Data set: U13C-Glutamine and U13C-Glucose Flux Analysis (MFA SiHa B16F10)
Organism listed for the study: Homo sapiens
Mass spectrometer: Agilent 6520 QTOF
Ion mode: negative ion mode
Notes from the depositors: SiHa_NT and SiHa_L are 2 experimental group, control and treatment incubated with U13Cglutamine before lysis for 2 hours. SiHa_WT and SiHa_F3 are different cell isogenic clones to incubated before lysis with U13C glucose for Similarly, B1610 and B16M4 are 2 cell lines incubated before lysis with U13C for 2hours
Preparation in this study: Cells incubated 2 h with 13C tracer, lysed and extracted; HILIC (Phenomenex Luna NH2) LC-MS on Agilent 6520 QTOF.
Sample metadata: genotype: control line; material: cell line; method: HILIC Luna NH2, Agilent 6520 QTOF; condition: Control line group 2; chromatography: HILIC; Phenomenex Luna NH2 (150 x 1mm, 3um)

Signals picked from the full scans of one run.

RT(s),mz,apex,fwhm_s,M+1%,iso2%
262,385.182,1.3e3,12,-,-
262,245.138,1.3e3,7,-,-
262,153.032,1.2e3,21,-,-
262,553.197,1.1e3,23,-,-
263,482.294,1.8e3,31,-,-
263,915.582,1.8e3,55,66,45
263,601.233,1.1e3,62,-,-
264,430.221,3.6e3,24,-,-
264,293.176,3.1e3,36,-,-
264,385.074,1.3e3,18,-,-
265,891.573,3.4e3,49,-,-
265,843.552,2.1e3,29,-,-
265,807.506,1.6e3,27,-,-
265,789.534,1.4e3,39,-,-
265,146.081,1.4e3,23,-,-
265,122.044,1.4e3,49,-,-
265,897.585,1.3e3,12,82,-
266,913.575,2.9e3,69,-,-
266,691.975,2.0e3,5,-,-
266,810.514,1.7e3,28,-,-
266,119.136,1.5e3,4,-,-
266,245.134,1.3e3,16,-,-
266,242.081,1.0e3,23,-,-
267,914.579,2.8e3,61,-,-
267,893.580,2.4e3,49,67,-
267,873.558,1.4e3,22,-,-
267,225.075,1.1e3,45,-,-
268,270.148,1.2e3,11,-,-
269,367.071,3.8e3,16,-,-
270,290.043,2.3e3,24,-,-
270,781.568,2.1e3,34,58,-
270,200.081,1.9e3,46,-,-
271,387.190,1.3e3,21,-,-
271,489.371,1.1e3,24,-,-
272,389.307,1.8e3,196,-,-
272,386.814,1.2e3,10,-,-
272,205.160,1.1e3,17,-,-
273,778.558,3.9e3,36,-,-
273,299.134,1.1e3,8,-,-
273,334.141,1.0e3,54,-,-
